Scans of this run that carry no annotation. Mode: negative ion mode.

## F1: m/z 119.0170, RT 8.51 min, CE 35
strong (>30%): 59.0134

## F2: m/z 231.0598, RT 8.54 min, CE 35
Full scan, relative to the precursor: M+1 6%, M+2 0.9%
strong (>30%): 104.0348 74.0243

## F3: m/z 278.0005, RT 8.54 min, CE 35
strong (>30%): 104.0348 74.0243

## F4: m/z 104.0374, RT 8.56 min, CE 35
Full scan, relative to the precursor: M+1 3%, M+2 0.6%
strong (>30%): 74.0244
medium (5-30%): 104.0348

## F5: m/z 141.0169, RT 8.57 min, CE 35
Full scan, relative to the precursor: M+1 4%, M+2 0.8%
strong (>30%): 59.0134

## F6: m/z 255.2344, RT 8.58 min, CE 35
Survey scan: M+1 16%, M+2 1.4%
strong (>30%): 255.2327 154.9470
medium (5-30%): 172.9576
weak (<5%): 75.0084 68.9955 61.9879 122.9979 76.9697 123.0350 100.1115 72.0111

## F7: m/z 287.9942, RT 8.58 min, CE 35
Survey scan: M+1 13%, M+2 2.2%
strong (>30%): 59.0134
weak (<5%): 112.9849 68.9953 143.9513

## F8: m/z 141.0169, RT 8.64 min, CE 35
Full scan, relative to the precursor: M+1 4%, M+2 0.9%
strong (>30%): 59.0134

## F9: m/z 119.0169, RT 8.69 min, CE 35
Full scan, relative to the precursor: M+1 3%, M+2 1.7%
strong (>30%): 59.0134

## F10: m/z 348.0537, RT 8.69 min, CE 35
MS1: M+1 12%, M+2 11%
strong (>30%): 131.0820
medium (5-30%): 174.0877

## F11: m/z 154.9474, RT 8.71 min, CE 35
strong (>30%): 59.0134
weak (<5%): 154.9467

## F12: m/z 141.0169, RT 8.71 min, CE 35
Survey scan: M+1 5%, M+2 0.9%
strong (>30%): 59.0134

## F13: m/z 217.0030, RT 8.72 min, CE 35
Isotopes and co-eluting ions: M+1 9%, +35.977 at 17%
strong (>30%): 59.0134
medium (5-30%): 174.9917

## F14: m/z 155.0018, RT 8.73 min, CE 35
strong (>30%): 59.0134

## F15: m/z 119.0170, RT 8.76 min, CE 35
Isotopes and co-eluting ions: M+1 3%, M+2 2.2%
strong (>30%): 59.0134

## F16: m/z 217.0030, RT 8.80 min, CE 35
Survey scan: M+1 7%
strong (>30%): 59.0134
medium (5-30%): 61.9879 174.9917

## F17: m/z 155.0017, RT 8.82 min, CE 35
strong (>30%): 59.0134
weak (<5%): 94.0487

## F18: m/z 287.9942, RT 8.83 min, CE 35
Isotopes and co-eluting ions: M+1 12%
strong (>30%): 59.0134
weak (<5%): 143.9516 61.9881 203.9724 227.9725

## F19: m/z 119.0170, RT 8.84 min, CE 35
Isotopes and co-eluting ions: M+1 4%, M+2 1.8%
strong (>30%): 59.0134

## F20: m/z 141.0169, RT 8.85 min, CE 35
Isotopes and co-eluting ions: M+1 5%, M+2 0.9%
strong (>30%): 59.0134

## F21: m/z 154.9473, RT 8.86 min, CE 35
strong (>30%): 59.0134
weak (<5%): 93.0453 94.0487

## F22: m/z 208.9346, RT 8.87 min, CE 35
strong (>30%): 68.9953
medium (5-30%): 112.9850 59.0135
weak (<5%): 49.9392 52.9307 73.0673 159.7983 42.9774 44.9978

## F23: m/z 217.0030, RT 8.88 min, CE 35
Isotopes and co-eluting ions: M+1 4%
strong (>30%): 59.0134
medium (5-30%): 61.9879
weak (<5%): 174.9917

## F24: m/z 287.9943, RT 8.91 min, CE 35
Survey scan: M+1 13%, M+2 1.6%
strong (>30%): 59.0134
weak (<5%): 143.9513 185.9618

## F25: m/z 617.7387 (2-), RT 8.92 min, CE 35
strong (>30%): 617.7357 283.1404
medium (5-30%): 608.7312 265.1300 479.1926 397.1834 609.2295 184.0724 127.0511 164.0714 128.0350
weak (<5%): 167.0459 723.2613 820.2773 608.2357 137.0718 166.0619 238.0830 599.7259 194.0931 185.0564 494.1995

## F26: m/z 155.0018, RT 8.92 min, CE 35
strong (>30%): 59.0134
weak (<5%): 94.0487

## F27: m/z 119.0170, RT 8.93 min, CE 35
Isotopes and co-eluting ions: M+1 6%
strong (>30%): 59.0134

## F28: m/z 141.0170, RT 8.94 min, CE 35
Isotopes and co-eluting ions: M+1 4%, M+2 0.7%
strong (>30%): 59.0134

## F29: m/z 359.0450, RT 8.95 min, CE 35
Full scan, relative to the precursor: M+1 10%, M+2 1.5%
strong (>30%): 168.0271
medium (5-30%): 100.0399 359.0437
weak (<5%): 140.0323

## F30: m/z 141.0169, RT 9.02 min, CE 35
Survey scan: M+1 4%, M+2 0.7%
strong (>30%): 59.0134

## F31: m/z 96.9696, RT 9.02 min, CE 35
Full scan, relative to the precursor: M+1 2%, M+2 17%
strong (>30%): 78.9586
medium (5-30%): 76.9696
weak (<5%): 96.9691 94.9801

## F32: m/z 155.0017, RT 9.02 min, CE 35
strong (>30%): 59.0134
weak (<5%): 94.0487

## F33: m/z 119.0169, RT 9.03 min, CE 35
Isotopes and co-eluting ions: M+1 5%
strong (>30%): 59.0134

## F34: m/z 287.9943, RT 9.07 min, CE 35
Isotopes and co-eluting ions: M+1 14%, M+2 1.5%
strong (>30%): 59.0134
weak (<5%): 143.9513 78.9586

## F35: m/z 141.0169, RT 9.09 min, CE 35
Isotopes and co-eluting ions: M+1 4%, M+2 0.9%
strong (>30%): 59.0134

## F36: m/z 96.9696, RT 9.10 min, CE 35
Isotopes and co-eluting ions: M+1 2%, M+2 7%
strong (>30%): 78.9586
medium (5-30%): 76.9696
weak (<5%): 96.9691 94.9801 79.9569

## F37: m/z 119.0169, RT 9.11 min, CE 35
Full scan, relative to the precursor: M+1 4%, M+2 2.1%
strong (>30%): 59.0134

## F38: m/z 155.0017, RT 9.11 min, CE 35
strong (>30%): 59.0134

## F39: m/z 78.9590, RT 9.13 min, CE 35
strong (>30%): 78.9586
medium (5-30%): 61.0176 42.5200 60.0169 57.8615 55.1763 73.8807 43.6328

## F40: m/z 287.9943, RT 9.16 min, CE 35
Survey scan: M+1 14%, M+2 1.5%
strong (>30%): 59.0134
weak (<5%): 143.9512

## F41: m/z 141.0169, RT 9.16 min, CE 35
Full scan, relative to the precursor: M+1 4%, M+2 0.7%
strong (>30%): 59.0134

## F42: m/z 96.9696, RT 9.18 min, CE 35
strong (>30%): 78.9586
medium (5-30%): 96.9691
weak (<5%): 76.9696 79.9569

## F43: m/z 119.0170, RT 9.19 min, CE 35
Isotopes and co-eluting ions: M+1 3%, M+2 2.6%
strong (>30%): 59.0134

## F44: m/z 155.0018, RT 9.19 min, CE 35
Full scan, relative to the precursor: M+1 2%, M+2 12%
strong (>30%): 59.0134

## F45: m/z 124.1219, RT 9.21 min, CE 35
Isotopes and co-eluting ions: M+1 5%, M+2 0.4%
strong (>30%): 124.1213
medium (5-30%): 66.0345 94.0293 41.9981
weak (<5%): 73.0085

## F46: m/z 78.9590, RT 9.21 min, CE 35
strong (>30%): 78.9586
medium (5-30%): 50.7279 57.3291 62.9637 71.8987 62.7614 65.0231 76.1598 43.8986

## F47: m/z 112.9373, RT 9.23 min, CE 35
strong (>30%): 68.9954
medium (5-30%): 79.9569
weak (<5%): 112.9367

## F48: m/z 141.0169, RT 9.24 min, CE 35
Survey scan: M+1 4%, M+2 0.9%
strong (>30%): 59.0134

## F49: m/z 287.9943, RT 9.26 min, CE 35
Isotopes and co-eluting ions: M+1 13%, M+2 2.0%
strong (>30%): 59.0134
weak (<5%): 143.9514 203.9721

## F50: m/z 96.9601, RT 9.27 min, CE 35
strong (>30%): 96.9596 79.9569
medium (5-30%): 78.9586

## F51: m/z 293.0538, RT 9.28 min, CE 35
strong (>30%): 96.9596
medium (5-30%): 221.1538 193.1589
weak (<5%): 136.0887 220.1461 236.1045 192.1152

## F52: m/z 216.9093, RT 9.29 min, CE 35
strong (>30%): 96.9596
medium (5-30%): 59.0134

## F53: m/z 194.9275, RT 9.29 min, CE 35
strong (>30%): 96.9596
medium (5-30%): 89.0209 113.0208 114.0270 88.0479 88.0146
weak (<5%): 112.0145 60.0530 89.0541 61.0593 87.0416

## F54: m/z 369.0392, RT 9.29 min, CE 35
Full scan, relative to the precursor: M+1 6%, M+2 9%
strong (>30%): 96.9596
medium (5-30%): 194.9267

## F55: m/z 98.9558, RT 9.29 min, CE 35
strong (>30%): 98.9554 81.9527
weak (<5%): 79.9569

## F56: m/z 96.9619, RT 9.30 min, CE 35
strong (>30%): 96.9596 79.9570
weak (<5%): 78.9588

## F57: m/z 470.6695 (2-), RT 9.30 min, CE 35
strong (>30%): 470.6675 185.0560 283.1400 128.0347 461.6626 265.1295 397.1829
medium (5-30%): 141.0663 462.1631 452.6577 167.0455 609.2264 137.0714 526.1415 127.0507 494.1994 96.0086 284.1431 429.1255 453.1582 184.0720 398.1860

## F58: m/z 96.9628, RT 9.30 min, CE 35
strong (>30%): 96.9596 79.9570

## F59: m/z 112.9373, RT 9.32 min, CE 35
strong (>30%): 68.9954
weak (<5%): 79.9569 112.9367

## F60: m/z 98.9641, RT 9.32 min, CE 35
strong (>30%): 81.9527 98.9638
medium (5-30%): 79.9569
weak (<5%): 78.9653 41.0029

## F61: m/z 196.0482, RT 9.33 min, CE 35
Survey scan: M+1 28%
strong (>30%): 114.0241 96.9596 90.0242 89.0210 115.0304 89.0512 88.0479 97.9588 98.9555
medium (5-30%): 113.0177 90.0577 88.0149 60.0531 61.0564 59.0136 89.0182 88.0450 113.0215 61.0594 62.0628 89.0543 100.9688

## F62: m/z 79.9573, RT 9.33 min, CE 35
strong (>30%): 50.7275 42.6089 46.7995 65.6023 55.5183

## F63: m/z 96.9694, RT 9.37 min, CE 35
strong (>30%): 79.9569 78.9586
medium (5-30%): 76.9696

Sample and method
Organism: Homo sapiens
Mass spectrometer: Thermo Orbitrap Fusion Lumos Tribrid
Study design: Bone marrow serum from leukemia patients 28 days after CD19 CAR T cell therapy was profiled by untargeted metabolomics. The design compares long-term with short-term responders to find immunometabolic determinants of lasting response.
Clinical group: leukemia, long-term responder to CD19 CAR T therapy
Treatment: CD19 CAR T cell therapy
Time: day 28 after CAR T infusion
Material: bone marrow serum
Method: HILIC negative
Title: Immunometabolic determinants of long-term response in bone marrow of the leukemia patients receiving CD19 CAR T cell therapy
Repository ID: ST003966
